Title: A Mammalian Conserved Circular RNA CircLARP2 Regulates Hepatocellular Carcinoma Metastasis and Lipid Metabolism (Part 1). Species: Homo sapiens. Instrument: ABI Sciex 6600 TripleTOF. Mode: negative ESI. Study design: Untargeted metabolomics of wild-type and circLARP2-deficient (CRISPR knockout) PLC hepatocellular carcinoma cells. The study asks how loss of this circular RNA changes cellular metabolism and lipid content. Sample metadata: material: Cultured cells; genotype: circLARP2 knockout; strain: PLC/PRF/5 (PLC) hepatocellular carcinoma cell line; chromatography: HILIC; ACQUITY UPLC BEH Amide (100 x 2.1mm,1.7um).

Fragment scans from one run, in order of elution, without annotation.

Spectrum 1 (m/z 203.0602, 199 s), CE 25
114.9380 7
118.9655 9
156.9985 7
158.9977 6
161.0129 100
203.0604 21

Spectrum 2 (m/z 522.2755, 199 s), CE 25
112.9849 11
174.9562 6
196.0380 12
215.8711 7
237.7940 6
297.2796 12
305.3267 6
347.3156 6
464.3172 100
522.2736 19

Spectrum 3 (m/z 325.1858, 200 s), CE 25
126.9047 6
144.9435 6
146.9610 9
174.9559 15
188.9507 6
189.0086 27
214.0631 15
279.8595 9
296.8682 7
325.1844 100

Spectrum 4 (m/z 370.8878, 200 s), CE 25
87.0403 11
94.8731 13
109.0940 15
166.9241 100
174.9563 58
234.9134 28

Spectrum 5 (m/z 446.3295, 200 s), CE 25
89.0872 5
160.0989 4
174.9559 100
180.0658 12
242.9437 38
265.2252 5
310.8719 18
310.9354 7
419.3126 6
446.3314 22

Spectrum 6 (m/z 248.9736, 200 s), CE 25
112.9849 100
180.9119 16
180.9228 8
180.9720 3
248.9739 99

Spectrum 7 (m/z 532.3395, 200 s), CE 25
196.0380 13
335.2961 8
464.3163 100

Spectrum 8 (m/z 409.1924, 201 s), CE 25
90.0353 4
148.9571 5
174.9560 8
204.9698 6
219.9661 5
257.8737 5
272.9566 5
278.9159 19
365.3185 7
381.1989 10
409.1920 100

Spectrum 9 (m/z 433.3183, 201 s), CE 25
174.9553 100
216.8691 65
301.9027 56

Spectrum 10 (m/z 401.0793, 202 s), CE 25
88.9702 11
95.0120 11
102.0951 12
112.9847 100
119.9320 11
174.9567 13
248.9077 17
264.9384 18
313.0992 28
331.1092 65
357.0896 64

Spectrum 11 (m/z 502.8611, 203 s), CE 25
174.9558 61
217.9177 10
304.9146 100
435.2896 24

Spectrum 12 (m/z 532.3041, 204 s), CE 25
174.9566 3
191.9462 5
196.0384 13
267.2710 3
335.2954 5
464.3164 100

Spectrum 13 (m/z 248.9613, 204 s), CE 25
112.9849 100
180.9117 14
180.9229 9

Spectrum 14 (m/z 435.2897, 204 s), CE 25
108.1224 3
110.9844 14
167.0109 30
174.9556 40
214.2664 5
219.2145 3
267.2715 8
301.9489 4
304.9160 18
402.2266 4
435.2888 100

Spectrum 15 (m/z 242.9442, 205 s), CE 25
146.9608 25
174.9559 100

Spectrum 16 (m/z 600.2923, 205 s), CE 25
112.9847 9
174.9558 24
191.9443 12
215.8453 14
242.9442 9
464.3161 100
532.3037 13
595.6440 8

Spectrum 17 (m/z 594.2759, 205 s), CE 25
112.9854 16
163.1675 17
164.9271 22
174.9569 26
214.0361 49
223.9639 25
232.7953 16
289.6957 17
304.9141 22
464.3157 22
548.2648 90
594.2706 100

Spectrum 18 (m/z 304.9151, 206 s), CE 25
146.9607 18
174.9558 100

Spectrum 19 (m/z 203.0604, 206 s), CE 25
114.9381 7
118.9655 8
156.9992 7
158.9976 5
161.0129 100
175.0650 3
203.0604 22

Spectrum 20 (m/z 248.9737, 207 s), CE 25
112.9849 100
180.9118 13
180.9228 10
248.9739 93

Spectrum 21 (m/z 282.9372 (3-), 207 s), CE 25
100.7293 9
145.0198 10
146.9607 100
152.9786 23
174.9557 11
214.9496 32
215.5222 19
215.5456 7
215.5517 7
236.9307 9
357.1210 10
365.7167 10
805.5116 11

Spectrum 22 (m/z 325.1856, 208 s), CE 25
104.9358 5
126.9046 6
146.9610 12
152.8434 5
160.1738 5
174.9563 18
178.9476 6
188.9490 6
189.0085 42
214.0748 10
325.1847 100

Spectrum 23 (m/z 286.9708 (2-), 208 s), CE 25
112.9849 10
150.9461 13
156.8954 10
156.9986 10
170.1060 7
172.9760 8
174.9566 7
204.9729 8
218.9825 100
322.7750 9

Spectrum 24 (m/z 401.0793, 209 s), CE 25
112.9848 100
129.9722 13
174.9554 19
180.9722 15
248.9065 13
264.9397 13
307.0232 17
313.0997 23
331.1100 81
333.0048 15
357.0908 63

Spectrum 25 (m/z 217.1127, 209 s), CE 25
87.0079 9
96.9592 17
115.9199 10
127.8696 22
133.0172 7
146.9610 29
148.9490 23
148.9590 11
151.8047 6
159.8597 17
170.8833 8
175.0652 100
181.9626 6
217.1121 16

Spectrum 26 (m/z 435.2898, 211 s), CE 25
78.9581 8
98.0923 6
110.9848 12
167.0106 36
174.9557 72
215.0430 17
277.8256 6
304.9135 30
435.2889 100

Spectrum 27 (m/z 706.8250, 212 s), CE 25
112.9854 26
162.1676 18
174.9568 19
190.8000 18
207.1935 17
304.9159 100
434.8740 85
502.8581 24
512.9274 18
644.8584 18

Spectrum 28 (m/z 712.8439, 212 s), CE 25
83.8695 8
84.0405 9
89.9080 8
107.9112 8
112.9852 17
174.9569 9
217.9134 9
304.9147 100
372.9041 22
440.8267 11

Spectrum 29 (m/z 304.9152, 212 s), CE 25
146.9608 17
174.9559 100
304.9154 4

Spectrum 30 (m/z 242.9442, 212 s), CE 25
146.9608 25
174.9559 100

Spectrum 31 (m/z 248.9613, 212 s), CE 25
112.9849 100
180.9121 14
180.9235 8
180.9728 3

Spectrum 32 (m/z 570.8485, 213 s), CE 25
88.0629 7
92.0928 7
153.8026 8
174.9557 35
239.8863 8
287.7903 8
293.0230 10
301.9039 10
304.9147 100
366.8969 10
372.4228 8
434.8725 44

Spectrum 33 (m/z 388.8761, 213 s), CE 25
174.9555 100
184.9508 14
218.7975 9
252.9088 20

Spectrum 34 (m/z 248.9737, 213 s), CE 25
112.9849 100
180.9121 15
180.9238 9
248.9740 86

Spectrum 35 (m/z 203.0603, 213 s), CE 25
114.9380 9
118.9657 10
156.9994 6
158.9972 5
161.0129 100
203.0605 25

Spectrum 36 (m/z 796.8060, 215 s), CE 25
77.9688 54
174.9561 84
180.9683 59
304.9139 100
487.7455 56
554.1365 56

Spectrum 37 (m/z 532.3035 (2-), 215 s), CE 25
83.0503 26
111.9331 25
124.8304 25
174.9565 48
191.9464 58
242.9457 31
259.9358 56
273.5866 28
464.3172 100
495.7476 32
604.9348 28

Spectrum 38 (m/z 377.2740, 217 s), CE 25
104.9533 10
174.9563 4
213.9100 9
240.9317 5
240.9638 5
377.2743 100

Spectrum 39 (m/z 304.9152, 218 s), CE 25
146.9607 17
174.9558 100
304.9146 3

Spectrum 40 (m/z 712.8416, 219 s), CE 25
112.9850 15
174.9565 16
214.9670 8
214.9885 17
301.9439 11
304.9148 100
372.9069 19
528.1253 9

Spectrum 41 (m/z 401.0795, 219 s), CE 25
112.9848 100
174.9561 13
180.9730 17
213.9601 32
248.9034 23
264.8731 16
264.9411 25
304.8736 15
313.0998 30
331.1102 78
333.0005 20
357.0898 48
367.3135 11

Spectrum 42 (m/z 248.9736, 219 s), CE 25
112.9849 100
180.9119 14
180.9234 9
248.9739 85

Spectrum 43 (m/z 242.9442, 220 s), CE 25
146.9608 27
174.9559 100

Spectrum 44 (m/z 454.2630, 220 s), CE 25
106.1371 20
112.9849 53
196.8965 18
293.2594 18
301.9454 23
308.2970 100
327.9289 19
386.2750 95

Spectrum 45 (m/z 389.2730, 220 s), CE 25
174.9560 100
252.9102 23

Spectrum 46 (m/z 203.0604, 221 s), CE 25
114.9378 8
118.9655 9
156.9991 5
158.9976 4
161.0128 100
203.0601 19

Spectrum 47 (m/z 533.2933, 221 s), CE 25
96.9596 3
174.9560 9
265.3167 3
397.1930 5
465.3062 100
517.4092 3
533.2968 5

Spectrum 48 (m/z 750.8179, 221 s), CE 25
112.9849 89
122.1567 43
168.9619 35
169.0729 35
214.8872 100
301.9090 37
478.8633 57

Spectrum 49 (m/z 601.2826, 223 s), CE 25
96.0960 10
126.1208 9
136.0462 9
174.9556 18
196.8515 8
210.2390 9
217.9133 14
290.3210 11
375.8318 9
397.1920 14
465.3076 100
533.2972 21

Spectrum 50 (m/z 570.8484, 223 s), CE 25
174.9557 39
214.8321 11
304.9148 100
346.0385 10
434.8759 39
481.3333 9

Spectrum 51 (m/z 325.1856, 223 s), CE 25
104.9527 5
108.9234 5
126.9048 9
146.9608 11
174.9558 14
188.9505 6
189.0075 32
207.0378 5
215.9885 9
279.8584 8
288.7654 6
325.1837 100

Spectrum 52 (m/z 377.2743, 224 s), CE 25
91.0668 4
104.9534 12
174.9567 8
308.9095 4
352.3293 5
377.2744 100

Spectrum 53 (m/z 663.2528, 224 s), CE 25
88.0912 5
112.9849 6
174.9565 29
213.9372 14
225.0236 5
257.0728 6
344.9215 5
433.1893 5
465.3101 15
578.6092 5
595.2643 100
595.3629 8

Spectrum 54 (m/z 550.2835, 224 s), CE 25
76.9338 6
80.8697 6
96.9593 14
112.9852 8
168.9411 6
176.8877 8
249.2255 8
278.9149 58
301.9043 9
346.8994 13
414.8928 7
441.9002 8
465.3052 100
550.2827 74

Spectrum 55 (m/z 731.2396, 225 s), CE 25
77.0049 11
112.9846 18
146.1736 9
174.9551 46
214.2436 12
214.2647 37
301.9464 14
304.9128 13
341.0229 12
465.3065 17
595.2645 100
605.4887 10

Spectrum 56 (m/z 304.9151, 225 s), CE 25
146.9607 17
174.9558 100
304.9150 3

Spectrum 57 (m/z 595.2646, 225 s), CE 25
96.9589 6
112.9849 5
174.9555 4
180.9126 6
183.7853 3
185.9806 3
254.9194 4
261.8111 3
276.7321 3
465.3056 51
595.2646 100

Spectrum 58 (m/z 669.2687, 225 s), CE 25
112.9849 8
174.9565 8
215.2734 11
465.3062 100
533.2949 20

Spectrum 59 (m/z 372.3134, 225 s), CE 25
146.9608 4
174.9559 100
214.0733 6
214.0936 4
235.9259 5
275.1637 3
295.1040 3
301.9824 3
304.9148 46

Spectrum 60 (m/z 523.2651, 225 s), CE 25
112.9858 5
144.8108 4
174.9556 7
214.8701 11
263.0310 5
465.3056 100
523.2648 41

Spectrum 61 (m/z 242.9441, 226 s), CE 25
146.9607 26
174.9558 100

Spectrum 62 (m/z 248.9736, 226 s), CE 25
112.9849 97
180.9118 15
180.9230 7
248.9738 100

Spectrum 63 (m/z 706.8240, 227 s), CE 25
112.9849 22
117.0338 20
127.0715 18
174.9557 21
304.9155 100
434.8740 72

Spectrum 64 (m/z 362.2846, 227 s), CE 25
151.8273 11
158.9782 100
164.9270 46
174.9570 15
226.9674 35
248.9111 13
252.1742 11
294.8881 23
311.8565 12

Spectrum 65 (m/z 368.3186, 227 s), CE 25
130.0866 43
164.9271 74
174.9556 33
232.9168 20
275.8989 5
317.0613 6
324.3282 6
339.3741 6
368.3181 100

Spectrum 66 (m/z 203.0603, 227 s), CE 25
114.9381 7
118.9656 9
156.9993 6
158.9979 4
161.0129 100
203.0604 27

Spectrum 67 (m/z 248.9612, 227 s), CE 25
112.9849 100
180.9120 14
180.9233 9

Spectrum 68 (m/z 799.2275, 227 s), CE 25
112.9852 24
174.9554 63
242.9449 22
465.3126 20
478.2528 15
595.2625 100
663.2603 25

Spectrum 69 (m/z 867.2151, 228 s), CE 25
112.9849 52
174.9555 51
289.3372 34
595.2693 100
663.2585 56

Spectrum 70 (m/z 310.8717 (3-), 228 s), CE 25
146.9608 4
174.9559 100
242.9438 8

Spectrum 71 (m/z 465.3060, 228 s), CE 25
96.9593 10
465.3060 100

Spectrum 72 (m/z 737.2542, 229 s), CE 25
77.1099 9
102.9565 9
112.9850 12
173.0390 10
174.9570 10
217.2448 10
218.0339 15
269.8893 9
465.3059 100
533.2936 43

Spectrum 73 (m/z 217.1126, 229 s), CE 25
87.0077 12
96.9592 23
115.9197 11
127.8693 19
133.0177 18
134.9321 7
146.9607 37
148.9489 29
148.9588 12
159.8596 12
170.8834 12
175.0651 100
217.1121 18

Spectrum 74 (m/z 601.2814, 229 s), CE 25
112.9854 6
118.1511 4
174.9563 7
367.2663 4
439.0999 4
445.3576 4
465.3060 100
507.2956 8
533.2959 23

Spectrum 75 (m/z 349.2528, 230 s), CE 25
112.9852 31
174.9557 45
190.9889 23
192.1357 24
212.9328 100
218.9839 36
290.9331 44
302.9365 77
320.9463 56

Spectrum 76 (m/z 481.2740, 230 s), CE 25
84.9659 7
174.9566 8
215.2020 17
274.0142 7
276.9211 11
335.3082 35
367.2975 16
379.2990 100
413.2829 43
435.2702 18
481.2706 12

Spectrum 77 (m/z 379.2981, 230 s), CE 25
146.9609 4
174.9559 100
242.9439 14
335.3084 8
379.2975 5

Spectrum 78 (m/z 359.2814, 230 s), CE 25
108.0695 67
154.8993 100
164.9276 71
174.9563 73
301.9503 75
306.8253 70

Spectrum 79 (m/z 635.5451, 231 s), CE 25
112.9844 3
213.8526 8
239.2376 15
471.4936 3
635.5460 100

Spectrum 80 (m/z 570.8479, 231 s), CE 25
174.9555 39
298.8856 6
304.9149 100
315.7460 6
409.1571 7
434.8715 29
443.3734 8
502.9537 7

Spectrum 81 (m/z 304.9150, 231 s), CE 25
146.9607 17
174.9558 100
304.9143 3

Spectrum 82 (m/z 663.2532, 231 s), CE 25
106.1283 7
112.9846 10
174.9557 23
213.8397 20
390.8890 8
465.3073 26
593.0754 6
595.2667 100
595.3714 5

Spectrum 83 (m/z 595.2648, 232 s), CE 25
163.0684 4
180.9120 5
213.7981 5
213.8180 10
322.8968 4
465.3047 47
595.2651 100

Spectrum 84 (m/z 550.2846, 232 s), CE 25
76.0566 7
104.0609 7
107.1370 10
112.9852 13
214.8616 9
278.9157 80
346.9030 21
414.8930 12
465.3068 100
550.2836 72

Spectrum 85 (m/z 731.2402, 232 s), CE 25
102.9562 17
112.9848 34
146.9928 13
174.9558 49
216.9281 16
341.8816 15
401.7848 12
465.3074 21
595.2652 100
715.5110 17

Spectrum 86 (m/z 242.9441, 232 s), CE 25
146.9608 28
174.9559 100

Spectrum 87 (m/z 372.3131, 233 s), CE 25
122.9484 3
174.9559 100
235.9253 4
304.9154 53

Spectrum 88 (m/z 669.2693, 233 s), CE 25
102.1281 13
103.8836 12
174.9561 19
465.3078 100
533.2939 27
547.4188 13

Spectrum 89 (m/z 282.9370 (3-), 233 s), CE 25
84.0217 9
84.4798 9
89.2451 11
146.9602 100
152.9788 22
174.9566 24
214.9483 25
216.4567 16
772.7728 12
799.6259 12

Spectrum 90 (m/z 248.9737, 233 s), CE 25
112.9849 100
180.9119 14
180.9232 10
180.9721 3
248.9740 88

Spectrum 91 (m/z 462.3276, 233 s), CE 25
169.1300 3
170.0827 3
174.9564 14
190.9271 4
214.7890 4
214.8081 4
301.9018 3
462.3275 100
